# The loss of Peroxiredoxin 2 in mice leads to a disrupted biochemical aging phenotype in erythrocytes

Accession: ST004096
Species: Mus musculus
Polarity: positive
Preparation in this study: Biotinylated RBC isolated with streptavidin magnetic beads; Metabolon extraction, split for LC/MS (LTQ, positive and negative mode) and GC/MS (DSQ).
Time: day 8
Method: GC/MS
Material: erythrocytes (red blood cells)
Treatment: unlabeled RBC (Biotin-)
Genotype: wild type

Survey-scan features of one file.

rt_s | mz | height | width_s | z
834 | 205.3 | 8.7e4 | 3 | -
834 | 135.1 | 8.4e4 | 1 | -
834 | 355.0 | 6.7e4 | 3 | -
834 | 131.1 | 6.2e4 | 1 | -
834 | 149.1 | 6.1e4 | 3 | -
834 | 221.1 | 1.2e5 | 3 | -
834 | 146.4 | 1.0e5 | 2 | -
835 | 206.2 | 1.8e5 | 2 | -
835 | 325.0 | 8.1e4 | 2 | -
835 | 96.4 | 1.2e5 | 1 | -
836 | 206.5 | 2.1e5 | 1 | -
836 | 342.2 | 7.5e4 | 3 | -
836 | 191.0 | 1.5e5 | 3 | -
836 | 210.1 | 6.7e4 | 1 | -
837 | 134.1 | 6.4e4 | 2 | -
837 | 92.7 | 6.3e4 | 3 | -
838 | 148.1 | 1.1e5 | 4 | -
838 | 75.3 | 9.2e4 | 1 | -
838 | 77.0 | 9.4e4 | 2 | -
838 | 129.0 | 6.0e4 | 2 | -
839 | 265.2 | 6.2e4 | 5 | -
839 | 267.1 | 1.2e5 | 1 | -
839 | 93.0 | 6.9e4 | 1 | -
841 | 343.3 | 6.7e4 | 1 | -
841 | 206.4 | 2.3e5 | 2 | -
841 | 341.3 | 1.4e5 | 2 | -
841 | 325.0 | 8.8e4 | 5 | -
842 | 149.1 | 6.9e4 | 2 | -
842 | 148.2 | 6.6e4 | 5 | -
842 | 129.1 | 6.1e4 | 1 | -
844 | 414.9 | 6.5e4 | 3 | -
844 | 132.9 | 1.7e5 | 4 | -
844 | 192.2 | 7.7e4 | 2 | -
844 | 341.9 | 7.5e4 | 2 | -
844 | 95.1 | 8.1e4 | 1 | -
844 | 117.1 | 6.9e4 | 5 | -
844 | 220.7 | 6.1e4 | 2 | -
844 | 222.2 | 5.9e4 | 2 | -
845 | 314.0 | 6.0e4 | 1 | -
845 | 119.1 | 6.9e4 | 3 | -
845 | 267.1 | 1.5e5 | 2 | -
845 | 146.7 | 1.3e5 | 1 | -
845 | 340.5 | 7.2e4 | 5 | -
846 | 210.2 | 6.2e4 | 1 | -
846 | 135.2 | 6.0e4 | 4 | -
846 | 93.0 | 8.0e4 | 4 | -
846 | 194.0 | 5.8e4 | 2 | -
846 | 93.3 | 6.5e4 | 1 | -
846 | 76.4 | 5.9e4 | 1 | -
846 | 299.2 | 1.4e5 | 2 | -
846 | 146.4 | 8.9e4 | 2 | -
846 | 131.0 | 8.9e4 | 2 | -
847 | 251.2 | 8.4e4 | 1 | -
847 | 325.1 | 9.5e4 | 3 | -
847 | 355.2 | 6.7e4 | 3 | -
847 | 265.0 | 9.7e4 | 2 | -
847 | 204.5 | 9.7e4 | 2 | -
848 | 279.9 | 6.0e4 | 2 | -
848 | 206.3 | 2.2e5 | 2 | -
848 | 72.3 | 1.9e5 | 2 | -
848 | 149.4 | 8.1e4 | 2 | -
848 | 96.0 | 1.2e5 | 2 | -
848 | 327.0 | 8.6e4 | 5 | -
849 | 326.1 | 5.9e4 | 2 | -
849 | 95.2 | 7.3e4 | 3 | -
849 | 325.1 | 9.4e4 | 2 | -
850 | 266.3 | 6.4e4 | 3 | -
850 | 190.2 | 6.2e4 | 2 | -
850 | 96.8 | 5.9e4 | 3 | -
850 | 55.0 | 7.3e4 | 3 | -
851 | 131.2 | 6.4e4 | 4 | -
851 | 135.0 | 8.2e4 | 1 | -
851 | 79.1 | 6.1e4 | 1 | -
851 | 129.1 | 9.2e4 | 2 | -
852 | 132.5 | 9.1e4 | 2 | -
853 | 71.9 | 8.2e4 | 1 | -
853 | 325.0 | 1.0e5 | 1 | -
854 | 93.0 | 6.8e4 | 3 | -
854 | 343.1 | 8.6e4 | 2 | -
855 | 205.5 | 1.1e5 | 3 | -
855 | 161.8 | 7.1e4 | 2 | -
856 | 342.1 | 1.2e5 | 15 | -
856 | 59.1 | 7.1e4 | 4 | -
857 | 204.2 | 8.3e4 | 1 | -
857 | 269.3 | 7.5e4 | 1 | -
857 | 206.3 | 2.7e5 | 4 | -
857 | 72.3 | 1.8e5 | 6 | -
857 | 190.7 | 1.2e5 | 2 | -
857 | 340.3 | 1.2e5 | 3 | -
858 | 249.0 | 8.2e4 | 2 | -
858 | 177.0 | 6.4e4 | 6 | -
858 | 133.8 | 6.1e4 | 3 | -
858 | 327.2 | 1.1e5 | 2 | -
858 | 132.5 | 6.2e4 | 2 | -
858 | 267.1 | 1.3e5 | 4 | -
858 | 129.0 | 8.1e4 | 6 | -
858 | 268.1 | 6.0e4 | 1 | -
859 | 265.1 | 8.7e4 | 3 | -
859 | 105.1 | 6.7e4 | 1 | -
859 | 146.2 | 1.3e5 | 3 | -
859 | 430.2 | 7.4e4 | 2 | -
860 | 325.0 | 1.7e5 | 12 | -
860 | 299.2 | 1.4e5 | 2 | -
860 | 280.4 | 6.0e4 | 2 | -
860 | 55.1 | 6.8e4 | 3 | -
860 | 93.0 | 7.5e4 | 1 | -
860 | 204.6 | 7.6e4 | 4 | -
861 | 340.4 | 1.5e5 | 2 | -
861 | 295.1 | 6.7e4 | 1 | -
861 | 339.9 | 6.6e4 | 4 | -
861 | 343.1 | 8.6e4 | 3 | -
861 | 268.0 | 5.9e4 | 3 | -
861 | 66.5 | 7.6e4 | 2 | -
861 | 328.0 | 6.9e4 | 2 | -
862 | 415.1 | 7.9e4 | 2 | -
862 | 135.1 | 7.7e4 | 7 | -
862 | 71.9 | 7.0e4 | 2 | -
862 | 266.4 | 9.5e4 | 1 | -
862 | 131.6 | 9.4e4 | 2 | -
862 | 103.0 | 7.6e4 | 1 | -
862 | 95.3 | 6.9e4 | 2 | -
862 | 177.0 | 7.6e4 | 2 | -
862 | 163.0 | 7.5e4 | 2 | -
862 | 71.1 | 6.9e4 | 4 | -
862 | 356.2 | 6.9e4 | 2 | -
862 | 94.9 | 6.2e4 | 2 | -
862 | 133.0 | 2.5e5 | 9 | -
862 | 77.1 | 1.1e5 | 2 | -
862 | 222.1 | 7.3e4 | 2 | -
863 | 326.9 | 1.2e5 | 2 | -
863 | 117.0 | 7.0e4 | 5 | -
863 | 279.6 | 7.8e4 | 1 | -
863 | 190.1 | 6.9e4 | 3 | -
863 | 326.1 | 6.2e4 | 6 | -
863 | 206.3 | 2.3e5 | 4 | -
863 | 280.2 | 7.7e4 | 3 | -
864 | 315.2 | 2.2e5 | 1 | -
864 | 72.3 | 1.8e5 | 3 | -
864 | 230.2 | 1.3e5 | 1 | -
864 | 258.3 | 7.3e4 | 1 | 1
864 | 131.1 | 6.2e4 | 7 | -
864 | 299.1 | 1.4e5 | 2 | 1
864 | 169.2 | 1.4e5 | 2 | 1
864 | 314.9 | 1.1e5 | 2 | -
864 | 316.2 | 9.4e4 | 1 | -
864 | 231.2 | 7.5e4 | 1 | -
864 | 204.5 | 7.0e4 | 4 | -
864 | 168.7 | 6.8e4 | 2 | -
864 | 236.1 | 6.5e4 | 1 | -
864 | 119.0 | 7.3e4 | 4 | -
865 | 194.1 | 6.1e4 | 3 | -
865 | 97.0 | 5.8e4 | 2 | -
865 | 134.0 | 6.5e4 | 2 | -
865 | 401.1 | 6.4e4 | 5 | 1
866 | 204.2 | 7.9e4 | 3 | -
866 | 356.3 | 6.4e4 | 1 | -
866 | 355.8 | 6.7e4 | 2 | -
866 | 355.2 | 1.3e5 | 8 | -
867 | 251.1 | 6.3e4 | 1 | -
867 | 148.2 | 9.6e4 | 7 | -
867 | 59.2 | 9.2e4 | 1 | -
867 | 295.3 | 6.4e4 | 1 | -
867 | 429.1 | 1.6e5 | 4 | -
867 | 283.3 | 1.4e5 | 3 | -
867 | 146.1 | 7.5e4 | 4 | -
867 | 163.0 | 6.4e4 | 1 | -
868 | 280.5 | 1.4e5 | 5 | -
868 | 324.6 | 6.9e4 | 2 | -
868 | 96.9 | 7.5e4 | 3 | -
868 | 210.0 | 8.4e4 | 2 | -
868 | 135.0 | 7.4e4 | 4 | -
868 | 279.4 | 7.2e4 | 4 | -
868 | 328.0 | 7.0e4 | 1 | 1
869 | 204.9 | 8.6e4 | 2 | -
869 | 354.8 | 6.6e4 | 1 | -
870 | 278.0 | 6.7e4 | 2 | -
870 | 148.8 | 7.9e4 | 2 | -
870 | 192.2 | 1.0e5 | 7 | -
870 | 178.1 | 6.9e4 | 2 | -
871 | 117.1 | 8.9e4 | 5 | -
871 | 280.0 | 8.4e4 | 1 | -
871 | 129.2 | 6.0e4 | 1 | -
871 | 205.3 | 1.8e5 | 8 | -
871 | 192.7 | 7.4e4 | 1 | -
871 | 194.3 | 6.1e4 | 4 | -
871 | 146.2 | 9.6e4 | 4 | -
871 | 145.2 | 6.5e4 | 5 | -
871 | 250.7 | 5.9e4 | 1 | -
872 | 72.1 | 1.5e5 | 4 | -
872 | 269.1 | 7.1e4 | 1 | -
872 | 326.1 | 6.7e4 | 2 | -
872 | 340.5 | 1.1e5 | 2 | -
872 | 222.4 | 6.2e4 | 1 | -
872 | 339.3 | 7.1e4 | 2 | -
872 | 132.3 | 7.3e4 | 2 | -
873 | 204.1 | 5.8e4 | 4 | -
873 | 278.4 | 6.8e4 | 2 | -
873 | 251.1 | 8.3e4 | 2 | -
873 | 71.5 | 6.1e4 | 2 | -
873 | 79.2 | 6.1e4 | 1 | -
874 | 280.4 | 1.3e5 | 2 | -
874 | 178.2 | 7.4e4 | 3 | -
874 | 356.1 | 6.9e4 | 2 | -
874 | 327.5 | 6.1e4 | 2 | -
874 | 266.5 | 6.7e4 | 2 | -
874 | 55.1 | 8.0e4 | 1 | -
874 | 87.3 | 6.1e4 | 2 | -
874 | 95.2 | 6.0e4 | 3 | -
875 | 340.5 | 1.7e5 | 2 | -
875 | 96.6 | 1.1e5 | 2 | -
875 | 145.8 | 6.8e4 | 3 | -
875 | 203.2 | 7.0e4 | 2 | -
875 | 328.0 | 6.2e4 | 1 | -
875 | 97.1 | 6.0e4 | 1 | -
876 | 204.8 | 1.4e5 | 2 | -
876 | 340.2 | 9.1e4 | 2 | -
876 | 129.0 | 1.1e5 | 5 | -
876 | 210.1 | 8.8e4 | 2 | -
876 | 163.0 | 8.6e4 | 2 | -
876 | 71.4 | 6.2e4 | 2 | -
876 | 175.9 | 5.9e4 | 3 | -
877 | 72.4 | 2.0e5 | 3 | -
877 | 95.7 | 1.1e5 | 2 | -
877 | 149.1 | 1.0e5 | 1 | -
877 | 279.7 | 6.8e4 | 2 | -
877 | 356.2 | 7.4e4 | 2 | -
877 | 97.2 | 6.0e4 | 2 | -
878 | 430.3 | 1.1e5 | 1 | -
878 | 125.0 | 6.2e4 | 2 | -
878 | 429.4 | 9.9e4 | 2 | -
879 | 129.0 | 9.8e4 | 1 | -
879 | 145.2 | 6.9e4 | 2 | -
879 | 220.3 | 6.0e4 | 2 | -
879 | 134.0 | 2.1e5 | 2 | -
879 | 135.1 | 1.6e5 | 2 | -
879 | 177.0 | 1.6e5 | 2 | -
879 | 132.6 | 1.5e5 | 6 | -
879 | 103.1 | 1.2e5 | 2 | -
879 | 219.2 | 8.2e4 | 2 | -
879 | 251.1 | 7.0e4 | 2 | -
879 | 105.1 | 6.7e4 | 2 | -
879 | 265.9 | 8.2e4 | 2 | -
879 | 204.5 | 7.3e4 | 3 | -
879 | 295.1 | 7.2e4 | 2 | -
879 | 132.0 | 6.1e4 | 2 | -
879 | 146.4 | 1.0e5 | 2 | -
879 | 204.9 | 8.3e4 | 4 | -
880 | 267.1 | 1.4e5 | 10 | -
880 | 55.0 | 7.7e4 | 2 | -
880 | 340.3 | 1.3e5 | 1 | -
880 | 265.1 | 1.3e5 | 3 | -
880 | 248.8 | 6.2e4 | 2 | -
880 | 59.2 | 7.0e4 | 2 | -
880 | 315.1 | 5.9e4 | 2 | -
881 | 206.1 | 2.3e5 | 4 | -
882 | 267.2 | 1.4e5 | 2 | -
882 | 415.4 | 6.3e4 | 2 | -
882 | 372.2 | 2.0e5 | 2 | -
882 | 343.4 | 2.0e5 | 2 | 1
882 | 258.6 | 1.8e5 | 2 | -
882 | 355.1 | 1.6e5 | 3 | -
882 | 356.1 | 1.5e5 | 2 | -
882 | 448.6 | 1.3e5 | 2 | -
882 | 277.6 | 7.7e4 | 1 | -
882 | 371.5 | 6.0e4 | 3 | -
882 | 357.2 | 2.0e5 | 2 | -
882 | 344.4 | 1.6e5 | 1 | -
882 | 289.4 | 1.1e5 | 2 | -
882 | 429.9 | 8.0e4 | 3 | -
882 | 295.3 | 7.9e4 | 2 | -
882 | 310.3 | 6.1e4 | 2 | -
883 | 302.3 | 2.8e5 | 2 | -
883 | 86.1 | 2.5e5 | 2 | -
883 | 342.1 | 2.4e5 | 5 | -
883 | 343.0 | 2.3e5 | 2 | -
883 | 232.4 | 1.9e5 | 2 | -
883 | 350.9 | 1.5e5 | 2 | -
883 | 272.5 | 1.3e5 | 2 | -
883 | 304.3 | 6.3e4 | 2 | -
883 | 176.2 | 2.9e5 | 2 | -
883 | 154.2 | 2.8e5 | 2 | -
883 | 232.2 | 2.4e5 | 2 | -
883 | 254.1 | 2.2e5 | 2 | -
883 | 339.4 | 1.9e5 | 2 | -
883 | 100.2 | 1.9e5 | 2 | -
883 | 140.2 | 1.8e5 | 2 | -
883 | 314.5 | 1.5e5 | 2 | -
883 | 365.7 | 1.4e5 | 1 | -
883 | 287.5 | 1.2e5 | 2 | -
883 | 303.3 | 1.2e5 | 2 | -
883 | 364.6 | 1.1e5 | 3 | -
883 | 415.1 | 9.6e4 | 4 | -
883 | 237.3 | 9.0e4 | 2 | -
883 | 240.3 | 8.5e4 | 2 | -
883 | 250.7 | 8.5e4 | 3 | -
883 | 338.3 | 8.1e4 | 1 | -
883 | 296.4 | 7.9e4 | 2 | -
883 | 286.2 | 7.0e4 | 2 | -
883 | 345.8 | 6.8e4 | 2 | -
883 | 316.3 | 6.4e4 | 1 | -
883 | 451.6 | 6.3e4 | 2 | -
883 | 362.8 | 6.0e4 | 2 | -
883 | 417.4 | 5.9e4 | 1 | 1
883 | 168.2 | 3.0e5 | 2 | -
883 | 212.2 | 3.0e5 | 2 | -
883 | 202.3 | 2.9e5 | 2 | -
883 | 182.2 | 2.8e5 | 1 | -
883 | 188.3 | 2.7e5 | 2 | -
883 | 211.3 | 2.7e5 | 1 | -
883 | 66.3 | 2.7e5 | 1 | -
883 | 241.4 | 2.7e5 | 2 | -
883 | 300.4 | 2.5e5 | 1 | -
883 | 243.3 | 2.3e5 | 1 | -
883 | 314.3 | 2.3e5 | 2 | -
883 | 324.2 | 2.3e5 | 1 | -
883 | 184.2 | 2.3e5 | 1 | -
883 | 250.3 | 2.2e5 | 2 | -
883 | 253.2 | 2.1e5 | 1 | -
883 | 299.3 | 2.1e5 | 2 | -
883 | 180.2 | 2.1e5 | 2 | -
883 | 456.2 | 2.0e5 | 3 | -
883 | 114.2 | 2.0e5 | 3 | -
883 | 230.3 | 1.8e5 | 2 | -
883 | 456.9 | 1.8e5 | 2 | -
883 | 271.2 | 1.8e5 | 1 | -
883 | 312.3 | 1.7e5 | 1 | -
883 | 345.3 | 1.7e5 | 1 | -
883 | 210.2 | 1.7e5 | 2 | -
883 | 457.4 | 1.7e5 | 2 | -
883 | 297.3 | 1.6e5 | 1 | -
883 | 315.3 | 1.6e5 | 1 | -
883 | 102.0 | 1.4e5 | 2 | -
883 | 430.3 | 1.3e5 | 4 | 1
883 | 225.2 | 1.2e5 | 1 | -
883 | 288.3 | 1.2e5 | 2 | -
883 | 226.3 | 1.2e5 | 1 | -
883 | 269.3 | 1.1e5 | 2 | -
883 | 251.2 | 1.1e5 | 2 | -
883 | 364.1 | 1.0e5 | 2 | -
883 | 223.2 | 9.9e4 | 3 | -
883 | 252.2 | 9.9e4 | 2 | -
883 | 349.7 | 9.4e4 | 2 | -
883 | 441.0 | 8.7e4 | 1 | -
883 | 319.5 | 8.0e4 | 2 | 1
883 | 295.7 | 7.8e4 | 1 | -
883 | 224.3 | 7.4e4 | 2 | -
883 | 387.2 | 7.3e4 | 2 | 1
883 | 87.9 | 7.2e4 | 3 | -
883 | 318.4 | 7.1e4 | 2 | -
883 | 453.1 | 7.0e4 | 2 | -
883 | 294.5 | 6.5e4 | 1 | -
883 | 291.4 | 6.3e4 | 2 | 1
884 | 267.1 | 2.6e5 | 3 | 1
884 | 54.2 | 2.3e5 | 2 | -
884 | 65.1 | 1.7e5 | 1 | -
884 | 429.1 | 1.7e5 | 6 | -
884 | 87.1 | 1.6e5 | 2 | -
884 | 244.2 | 1.6e5 | 2 | -
884 | 311.4 | 1.5e5 | 1 | -
884 | 370.8 | 1.4e5 | 2 | -
884 | 239.1 | 1.4e5 | 2 | -
884 | 242.2 | 1.3e5 | 2 | -
884 | 60.0 | 1.2e5 | 2 | -
884 | 286.7 | 1.2e5 | 2 | -
884 | 236.2 | 1.1e5 | 2 | -
884 | 323.3 | 8.1e4 | 2 | -
884 | 270.2 | 7.1e4 | 2 | -
884 | 271.8 | 6.4e4 | 4 | -
884 | 88.4 | 6.0e4 | 2 | -
884 | 249.6 | 5.9e4 | 1 | -
884 | 200.7 | 7.5e4 | 1 | -
885 | 192.1 | 1.1e5 | 3 | -
885 | 368.0 | 7.1e4 | 2 | -
885 | 220.8 | 1.4e5 | 2 | -
885 | 264.8 | 1.1e5 | 3 | -
886 | 56.1 | 6.5e4 | 1 | -
886 | 268.2 | 6.5e4 | 3 | -
886 | 204.0 | 7.3e4 | 2 | -
886 | 175.3 | 5.8e4 | 2 | -
887 | 206.1 | 3.0e5 | 3 | -
887 | 213.1 | 6.0e4 | 1 | -
888 | 103.0 | 7.7e4 | 3 | -
888 | 251.0 | 6.8e4 | 1 | -
888 | 177.3 | 9.1e4 | 1 | -
888 | 117.3 | 7.0e4 | 2 | -
889 | 71.2 | 8.2e4 | 4 | -
889 | 354.7 | 7.3e4 | 3 | -
889 | 120.1 | 6.0e4 | 2 | -
889 | 72.0 | 9.8e4 | 3 | -
889 | 431.2 | 5.9e4 | 2 | -
889 | 189.1 | 7.8e4 | 1 | -
889 | 205.0 | 1.4e5 | 5 | -
889 | 127.2 | 5.9e4 | 1 | -
890 | 145.1 | 1.1e5 | 2 | -
890 | 67.1 | 1.0e5 | 1 | -
890 | 96.9 | 7.2e4 | 5 | -
890 | 146.4 | 1.5e5 | 2 | -
890 | 399.0 | 6.7e4 | 3 | -
890 | 161.2 | 6.4e4 | 2 | -
890 | 204.2 | 7.4e4 | 2 | -
